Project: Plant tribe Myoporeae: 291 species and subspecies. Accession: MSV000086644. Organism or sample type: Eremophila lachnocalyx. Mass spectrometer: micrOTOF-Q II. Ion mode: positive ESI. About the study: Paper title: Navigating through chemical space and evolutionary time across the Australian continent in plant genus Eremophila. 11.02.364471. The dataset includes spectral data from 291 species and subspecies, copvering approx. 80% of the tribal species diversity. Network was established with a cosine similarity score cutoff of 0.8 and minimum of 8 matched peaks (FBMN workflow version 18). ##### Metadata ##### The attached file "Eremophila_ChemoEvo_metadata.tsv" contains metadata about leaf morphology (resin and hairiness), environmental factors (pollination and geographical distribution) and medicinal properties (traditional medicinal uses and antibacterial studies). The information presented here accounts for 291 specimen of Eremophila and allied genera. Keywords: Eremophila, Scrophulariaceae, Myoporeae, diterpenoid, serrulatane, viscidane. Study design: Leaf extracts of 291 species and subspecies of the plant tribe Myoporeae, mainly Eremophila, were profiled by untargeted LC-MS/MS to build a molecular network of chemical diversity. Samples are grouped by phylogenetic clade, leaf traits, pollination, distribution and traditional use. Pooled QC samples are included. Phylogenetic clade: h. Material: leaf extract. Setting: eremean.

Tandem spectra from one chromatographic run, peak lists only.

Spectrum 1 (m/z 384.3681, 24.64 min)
62.0605 (100), 71.0851 (29), 81.0719 (7), 83.0893 (8), 85.1030 (19), 95.0837 (15), 109.1027 (10), 366.3745 (10), 367.3569 (20), 368.3590 (8)

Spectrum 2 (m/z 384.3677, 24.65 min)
62.0598 (100), 71.0836 (19), 83.0842 (6), 85.1009 (25), 95.0860 (7), 97.1000 (6), 109.1028 (9), 366.3726 (11), 367.3604 (27), 368.3561 (6)

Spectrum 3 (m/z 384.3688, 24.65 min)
62.0605 (100), 71.0846 (15), 85.1009 (19), 95.0860 (13), 97.0995 (7), 99.1165 (10), 109.1016 (11), 366.3684 (17), 367.3570 (23), 368.3621 (10)

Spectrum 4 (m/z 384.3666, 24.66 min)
62.0602 (100), 71.0837 (25), 81.0704 (11), 85.0999 (19), 95.0840 (15), 97.0990 (11), 109.1015 (12), 366.3727 (13), 367.3597 (28), 368.3647 (11)

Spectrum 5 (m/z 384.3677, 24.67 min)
62.0603 (100), 71.0858 (16), 81.0680 (5), 85.1017 (18), 95.0860 (9), 97.1002 (5), 109.0983 (7), 366.3678 (15), 367.3553 (31), 368.3607 (6)

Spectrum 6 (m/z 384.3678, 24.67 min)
62.0603 (100), 67.0537 (7), 71.0843 (20), 83.0843 (8), 85.1020 (17), 95.0849 (19), 109.1007 (8), 123.1150 (7), 366.3803 (14), 367.3572 (21)

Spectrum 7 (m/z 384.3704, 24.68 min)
62.0602 (100), 71.0846 (24), 81.0663 (10), 85.1028 (20), 95.0841 (25), 97.1003 (9), 113.1261 (9), 366.3754 (21), 367.3549 (27), 368.3643 (9)

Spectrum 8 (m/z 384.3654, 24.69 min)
62.0596 (100), 71.0858 (23), 81.0680 (15), 83.0842 (8), 85.1014 (10), 95.0837 (14), 109.1003 (10), 111.1175 (6), 366.3661 (21), 367.3592 (25)

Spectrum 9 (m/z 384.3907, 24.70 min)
62.0610 (100), 71.0846 (27), 81.0678 (23), 85.1028 (31), 95.0868 (15), 97.1024 (10), 109.1018 (12), 366.3744 (16), 367.3573 (32), 368.3631 (20)

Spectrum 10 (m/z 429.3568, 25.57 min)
71.0837 (8), 95.0842 (7), 149.0938 (6), 163.1088 (15), 165.0904 (100), 166.0944 (8), 177.1008 (10), 191.1087 (10), 205.1235 (9), 401.3380 (7)

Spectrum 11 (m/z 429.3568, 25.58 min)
71.0843 (19), 85.1019 (13), 163.1128 (22), 165.0918 (100), 175.1168 (14), 177.0914 (16), 191.1059 (26), 205.1229 (11), 219.1372 (17), 303.2332 (8)

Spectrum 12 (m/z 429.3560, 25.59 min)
71.0848 (11), 149.0914 (9), 163.1096 (22), 165.0916 (100), 166.0975 (20), 177.0909 (16), 177.1244 (8), 179.1087 (8), 191.1069 (19), 219.1379 (12)

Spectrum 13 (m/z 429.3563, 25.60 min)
71.0849 (7), 83.0864 (7), 149.0948 (7), 163.1090 (13), 165.0906 (100), 166.0959 (11), 177.0964 (11), 191.1105 (14), 205.1249 (13), 219.1353 (14)

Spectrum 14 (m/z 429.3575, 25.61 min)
71.0875 (7), 85.1028 (6), 109.1012 (6), 163.1097 (18), 165.0908 (100), 166.0917 (10), 177.0907 (14), 191.1084 (20), 205.1238 (13), 219.1371 (6)

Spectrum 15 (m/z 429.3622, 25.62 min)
71.0844 (13), 163.1124 (18), 165.0909 (100), 166.0941 (15), 177.0899 (17), 191.1034 (11), 201.1184 (7), 205.1229 (16), 219.1380 (8), 429.3643 (41)

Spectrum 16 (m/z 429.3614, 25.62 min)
85.1020 (8), 149.0967 (11), 163.1112 (12), 165.0914 (100), 175.1057 (8), 177.0938 (13), 191.1078 (23), 205.1231 (13), 219.1393 (8), 289.2240 (10)

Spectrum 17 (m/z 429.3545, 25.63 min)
71.0844 (9), 163.1146 (24), 165.0914 (100), 166.0953 (14), 177.0904 (9), 177.1264 (9), 191.1070 (10), 205.1224 (27), 219.1358 (17), 317.2422 (10)

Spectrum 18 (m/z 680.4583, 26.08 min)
551.3312 (6), 607.3849 (31), 608.4066 (15), 608.4808 (4), 663.4429 (100), 663.7744 (4), 664.4743 (31), 664.6929 (5), 665.4571 (11), 668.0255 (4)

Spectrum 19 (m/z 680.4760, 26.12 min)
551.3198 (12), 552.3158 (5), 607.3914 (39), 608.3951 (25), 608.4574 (11), 613.5660 (5), 663.4594 (100), 664.4592 (41), 665.4445 (11)

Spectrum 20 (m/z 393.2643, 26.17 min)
292.2016 (4), 376.2610 (100), 377.2623 (34), 378.2756 (6)
